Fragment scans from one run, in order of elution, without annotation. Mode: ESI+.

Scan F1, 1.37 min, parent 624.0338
274.9339 [0.03] 289.9516 [0.04] 309.9480 [0.03] 331.9494 [0.06] 351.9637 [0.04] 393.9706 [0.04] 413.9757 [0.04] 415.9712 [0.06] 455.9850 [0.06] 457.9823 [0.06] 475.9897 [0.07] 477.9872 [0.10] 496.0230 [0.05] 540.0032 [0.12] 622.0267 [1.00]

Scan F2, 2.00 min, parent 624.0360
204.9695 [0.05] 224.9879 [0.03] 269.9364 [0.04] 291.9356 [0.06] 311.9435 [0.05] 331.9576 [0.04] 333.9567 [0.04] 350.9554 [0.06] 351.9614 [0.03] 393.9705 [0.04] 415.9731 [0.05] 455.9871 [0.06] 457.9829 [0.03] 477.9880 [0.11] 540.0046 [0.19] 558.0165 [0.08] 622.0312 [1.00]

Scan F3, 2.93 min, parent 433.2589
113.0181 [0.08] 114.1273 [1.00] 115.1303 [0.21] 137.9990 [0.08] 138.0358 [0.10] 138.0914 [0.57] 154.1244 [0.19] 166.0309 [0.08] 170.1171 [0.72] 176.0140 [0.10] 182.0299 [0.09] 202.0308 [0.10] 205.0497 [0.09] 213.1951 [0.12] 220.0380 [0.10] 241.1899 [0.36] 254.0465 [0.11] 309.2191 [0.11] 341.7448 [0.09] 416.2487 [0.14] 426.3363 [0.17] 433.2574 [0.44]

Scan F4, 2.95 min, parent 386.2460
100.1119 [0.14] 138.0910 [0.23] 140.1049 [0.06] 154.1228 [0.20] 170.1174 [0.40] 171.1197 [0.07] 173.0285 [0.05] 185.1638 [0.19] 186.1482 [0.08] 188.0526 [0.99] 189.0553 [0.14] 190.0483 [0.07] 199.1806 [0.05] 205.0795 [0.34] 213.1602 [0.19] 280.1675 [0.06] 354.2172 [0.07] 370.2326 [0.24] 370.7332 [0.10] 371.2348 [0.10] 374.1916 [0.07] 386.2450 [1.00]

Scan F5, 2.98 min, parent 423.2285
100.1106 [0.10] 120.0792 [0.06] 131.0879 [0.07] 136.0218 [0.09] 138.0924 [0.16] 154.1207 [0.21] 170.1162 [0.31] 173.0275 [0.07] 185.1634 [0.14] 186.1493 [0.09] 188.0527 [0.52] 190.0468 [0.08] 205.0797 [0.24] 213.1579 [0.12] 354.2120 [0.07] 370.2358 [0.11] 386.2455 [1.00] 386.7453 [0.41] 387.2508 [0.31] 387.7477 [0.10] 421.2117 [0.07] 423.2255 [0.13]

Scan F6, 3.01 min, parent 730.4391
100.1120 [0.14] 128.0697 [0.08] 192.1033 [0.04] 228.1595 [0.16] 229.1634 [0.04] 242.1749 [0.06] 267.1702 [0.57] 268.1743 [0.07] 271.2020 [0.37] 272.2033 [0.09] 281.1854 [0.07] 299.1971 [0.71] 300.1997 [0.10] 301.1537 [0.13] 301.2005 [0.04] 313.2123 [0.05] 319.1619 [0.07] 412.2818 [0.49] 413.2834 [0.12] 432.2495 [0.05] 728.5108 [0.04] 730.4380 [1.00]

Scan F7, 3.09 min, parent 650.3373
134.0958 [0.08] 154.0852 [0.04] 168.1014 [0.16] 186.1133 [0.03] 188.0521 [0.02] 200.1281 [0.45] 201.1335 [0.07] 214.1434 [0.03] 216.1017 [0.05] 257.1854 [0.08] 279.1706 [0.31] 280.1745 [0.07] 285.1814 [1.00] 286.1839 [0.21] 299.1984 [0.03] 347.1933 [0.02] 366.1632 [0.02] 367.1636 [0.01] 446.2658 [0.39] 447.2663 [0.09] 448.2681 [0.02] 650.3375 [0.24]

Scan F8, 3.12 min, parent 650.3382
134.0971 [0.13] 168.1012 [0.14] 169.1040 [0.02] 172.1001 [0.02] 186.1133 [0.02] 200.1288 [0.40] 201.1311 [0.03] 214.1441 [0.07] 216.1024 [0.05] 257.1857 [0.09] 258.1870 [0.01] 279.1715 [0.22] 280.1739 [0.04] 285.1817 [1.00] 286.1846 [0.13] 299.1955 [0.03] 315.1717 [0.05] 366.1659 [0.04] 446.2657 [0.48] 447.2682 [0.13] 448.2713 [0.03] 650.3372 [0.26]

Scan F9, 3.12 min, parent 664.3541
101.0595 [0.02] 134.0965 [0.02] 158.1172 [0.02] 168.1023 [0.11] 186.1127 [0.13] 214.1078 [0.05] 214.1443 [0.41] 215.1473 [0.04] 216.1025 [0.05] 271.2022 [0.11] 272.2032 [0.03] 293.1863 [0.05] 299.1980 [1.00] 300.2008 [0.14] 301.2028 [0.02] 347.1941 [0.02] 460.2811 [0.43] 461.2840 [0.10] 462.2868 [0.02] 661.4001 [0.04] 662.4039 [0.01] 664.3541 [0.53]

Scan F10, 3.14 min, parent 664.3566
101.0606 [0.03] 134.0965 [0.02] 158.1181 [0.02] 168.1024 [0.17] 186.1131 [0.15] 187.1160 [0.02] 214.1081 [0.09] 214.1452 [0.60] 215.1477 [0.07] 216.1029 [0.08] 271.2028 [0.20] 272.2047 [0.02] 293.1868 [0.10] 294.1901 [0.02] 299.1985 [1.00] 300.2005 [0.19] 301.2033 [0.02] 347.1974 [0.04] 460.2824 [0.57] 461.2844 [0.15] 462.2882 [0.02] 664.3558 [0.58]

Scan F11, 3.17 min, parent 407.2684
114.1274 [0.90] 115.1311 [0.09] 128.1450 [0.08] 138.0925 [0.29] 154.1228 [0.34] 161.0971 [0.09] 163.1081 [0.08] 170.1176 [0.69] 171.1210 [0.12] 177.0892 [0.09] 186.1494 [0.10] 188.0518 [0.89] 189.0553 [0.16] 190.0690 [0.15] 205.0809 [0.25] 255.2036 [0.12] 283.1544 [0.08] 374.2135 [0.12] 375.2437 [0.09] 391.2531 [0.15] 405.1915 [0.08] 407.2689 [1.00]

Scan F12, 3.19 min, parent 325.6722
119.0743 [0.09] 132.1011 [0.05] 134.0970 [0.64] 135.1020 [0.07] 158.1166 [0.31] 162.0932 [0.10] 168.1036 [0.13] 172.0944 [0.05] 186.1122 [1.00] 186.9248 [0.07] 187.1141 [0.13] 188.0529 [0.45] 189.0563 [0.08] 190.0827 [0.06] 200.1264 [0.18] 205.0786 [0.22] 247.1352 [0.07] 257.1848 [0.06] 285.1813 [0.28] 286.1787 [0.06] 315.1681 [0.07] 325.6727 [0.25]

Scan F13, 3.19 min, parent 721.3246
134.0956 [0.07] 209.1302 [0.10] 210.1290 [0.05] 255.0938 [0.05] 257.1430 [0.05] 361.2334 [0.14] 395.2068 [0.05] 425.2110 [0.05] 513.3499 [0.07] 575.2877 [0.05] 637.3715 [0.06] 649.4142 [0.06] 657.3267 [1.00] 657.8815 [0.07] 658.3301 [0.38] 658.4361 [0.05] 659.3330 [0.12] 701.3503 [0.08] 721.3233 [0.58]

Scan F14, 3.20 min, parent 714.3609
134.0956 [0.07] 137.0976 [0.08] 165.0910 [0.42] 183.1014 [0.11] 209.1284 [0.43] 227.1384 [0.20] 234.1479 [0.51] 235.1506 [0.08] 248.1277 [0.15] 262.1443 [0.29] 423.2271 [0.36] 424.2302 [0.12] 524.2750 [0.08] 635.3373 [0.11] 646.3324 [0.09] 649.3592 [1.00] 650.3630 [0.51] 651.3720 [0.08] 699.3413 [0.17] 710.4066 [0.09] 711.4128 [0.09] 714.3621 [0.16]

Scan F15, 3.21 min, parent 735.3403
165.0871 [0.03] 234.1501 [0.02] 263.1548 [0.02] 340.1748 [0.02] 345.1598 [0.03] 350.2002 [0.04] 445.2161 [0.02] 458.2469 [0.03] 649.3519 [0.02] 671.3413 [1.00] 672.3444 [0.45] 673.3489 [0.11] 714.3447 [0.04] 715.3777 [0.02] 733.4708 [0.04] 735.3398 [0.67]

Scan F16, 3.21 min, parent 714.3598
137.0960 [0.13] 165.0914 [0.47] 191.1182 [0.11] 209.1278 [0.43] 227.1387 [0.21] 234.1491 [0.68] 235.1492 [0.13] 248.1274 [0.21] 262.1433 [0.41] 263.1473 [0.10] 291.1382 [0.09] 423.2264 [0.37] 424.2303 [0.09] 645.3332 [0.13] 646.3293 [0.22] 647.3301 [0.16] 649.3585 [1.00] 650.3624 [0.39] 651.3651 [0.12] 699.3388 [0.11] 711.3221 [0.14] 714.3594 [0.20]

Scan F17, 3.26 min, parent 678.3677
115.0750 [0.03] 172.1306 [0.04] 182.1162 [0.09] 183.1193 [0.03] 200.1268 [0.10] 200.1579 [0.03] 201.1305 [0.02] 216.1005 [0.05] 228.1215 [0.04] 228.1595 [0.41] 229.1622 [0.05] 285.2171 [0.07] 293.1860 [0.08] 313.2123 [1.00] 314.2144 [0.16] 366.1691 [0.02] 474.2955 [0.35] 475.2979 [0.12] 476.3015 [0.03] 675.4114 [0.09] 676.4129 [0.04] 678.3674 [0.41]

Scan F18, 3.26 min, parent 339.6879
132.0998 [0.19] 134.0960 [0.54] 135.1016 [0.09] 143.0796 [0.05] 154.1223 [0.08] 162.0927 [0.11] 172.1332 [0.19] 173.1411 [0.07] 182.1175 [0.37] 183.1191 [0.05] 188.0525 [0.65] 189.0575 [0.10] 190.0468 [0.06] 200.1272 [1.00] 201.1291 [0.12] 205.0786 [0.32] 206.0827 [0.08] 216.1036 [0.05] 285.2168 [0.07] 293.1883 [0.15] 313.2120 [0.28] 339.6877 [0.65]

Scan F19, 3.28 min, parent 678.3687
86.0984 [0.04] 143.0715 [0.03] 168.1141 [0.03] 172.1361 [0.09] 182.1176 [0.16] 200.1279 [0.17] 216.1017 [0.10] 228.1209 [0.07] 228.1596 [0.53] 229.1610 [0.06] 285.2173 [0.22] 293.1861 [0.06] 313.2129 [1.00] 314.2134 [0.15] 315.2175 [0.04] 366.1653 [0.04] 474.2960 [0.38] 475.2990 [0.16] 476.3021 [0.04] 675.4101 [0.10] 676.4213 [0.04] 678.3698 [0.53]

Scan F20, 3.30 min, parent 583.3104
177.0921 [0.04] 181.0850 [0.04] 206.1264 [0.03] 219.1142 [0.03] 222.1436 [0.03] 250.1378 [0.04] 279.1671 [0.06] 297.1772 [0.02] 299.1336 [0.08] 312.1678 [0.03] 322.1539 [0.04] 356.1560 [0.05] 401.1976 [0.02] 426.2354 [0.20] 427.2371 [0.09] 469.2451 [0.04] 479.2292 [0.06] 480.2374 [0.04] 583.3098 [1.00]

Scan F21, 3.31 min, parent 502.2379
150.0904 [1.00] 151.0954 [0.19] 160.0522 [0.23] 167.0803 [0.19] 170.0966 [0.41] 179.0810 [0.12] 187.1221 [0.14] 195.0767 [0.15] 197.1299 [0.11] 215.1175 [0.18] 295.1600 [0.13] 326.1453 [0.11] 394.7201 [0.14] 399.7002 [0.50] 400.2019 [0.12] 400.7041 [0.21] 401.1974 [0.12] 413.7001 [0.18] 420.1911 [0.11] 467.2048 [0.13] 474.2374 [0.13] 502.2395 [0.16]

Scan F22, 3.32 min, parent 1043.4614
464.1171 [0.06] 928.3876 [0.06] 1027.4415 [0.08] 1043.4613 [1.00]

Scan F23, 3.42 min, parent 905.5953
100.1127 [0.13] 140.1066 [0.07] 194.1180 [0.27] 227.1385 [0.19] 242.1742 [0.07] 271.1942 [0.06] 281.1525 [0.11] 327.2672 [0.31] 328.2656 [0.08] 340.2236 [0.09] 355.2602 [0.38] 356.2616 [0.11] 402.2615 [0.08] 440.3445 [0.17] 468.3454 [0.12] 544.1589 [0.08] 583.4312 [0.07] 676.4651 [0.06] 694.4789 [0.07] 712.4778 [0.05] 901.5209 [0.05] 905.5923 [1.00]

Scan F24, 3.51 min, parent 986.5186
201.1627 [0.04] 253.1746 [0.05] 420.1938 [0.03] 652.3347 [0.08] 678.3375 [0.07] 811.4138 [0.04] 812.3796 [0.04] 855.4115 [0.05] 942.5023 [0.10] 943.4983 [0.04] 986.5204 [1.00]

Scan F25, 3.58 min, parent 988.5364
150.0934 [0.08] 313.2123 [0.09] 697.3562 [0.09] 857.4285 [0.05] 944.5162 [0.07] 945.5133 [0.05] 949.5608 [0.07] 986.5217 [0.32] 988.5344 [1.00]

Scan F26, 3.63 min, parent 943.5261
150.0912 [0.05] 209.1252 [0.06] 215.1184 [0.04] 217.1274 [0.06] 420.2054 [0.05] 612.3286 [0.08] 630.3449 [0.08] 644.4006 [0.04] 812.4356 [0.07] 943.5230 [1.00]

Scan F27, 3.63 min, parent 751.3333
389.1879 [0.06] 420.2333 [0.06] 423.2270 [0.04] 441.1998 [0.06] 671.3392 [0.26] 671.4152 [0.06] 672.3399 [0.09] 673.3591 [0.05] 730.3672 [0.04] 751.3348 [1.00]

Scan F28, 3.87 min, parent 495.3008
158.1051 [0.07] 201.1617 [0.06] 223.0972 [0.07] 227.1847 [0.09] 235.0992 [0.17] 251.1590 [0.07] 253.1105 [0.33] 259.1228 [0.07] 267.1277 [0.21] 268.1179 [0.07] 271.1230 [0.18] 285.1377 [0.47] 285.2195 [0.13] 286.2267 [0.07] 295.2042 [0.08] 303.1488 [0.41] 313.2160 [0.37] 314.2192 [0.13] 434.3110 [0.12] 435.3099 [0.09] 463.2917 [0.08] 495.2988 [1.00]

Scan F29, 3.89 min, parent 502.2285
105.0730 [0.03] 133.0994 [0.03] 155.0686 [0.03] 167.0685 [0.04] 175.1122 [0.04] 273.1428 [1.00] 274.1472 [0.20] 275.1215 [0.25] 277.1841 [0.03] 320.2159 [0.04] 334.2345 [0.07] 387.2115 [0.03] 390.2666 [0.05] 401.1452 [0.06] 499.2690 [0.09] 500.2711 [0.07] 502.2277 [0.35]

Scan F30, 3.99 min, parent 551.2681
133.1013 [0.05] 134.0944 [0.11] 158.1166 [0.28] 159.1176 [0.06] 183.1220 [0.05] 186.1123 [1.00] 187.1178 [0.13] 201.1266 [0.07] 225.1574 [0.07] 241.1581 [0.05] 251.1621 [0.08] 268.1731 [0.04] 283.2031 [0.07] 311.2033 [0.11] 329.2119 [0.06] 347.1958 [0.55] 348.2036 [0.08] 366.1647 [0.07] 371.2218 [0.07] 492.3092 [0.07]

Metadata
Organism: Cyanobacteria
Acquired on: maXis
Data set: Cyanobacteria Plate 32 33 34
Keywords: cyanobacterial extracts
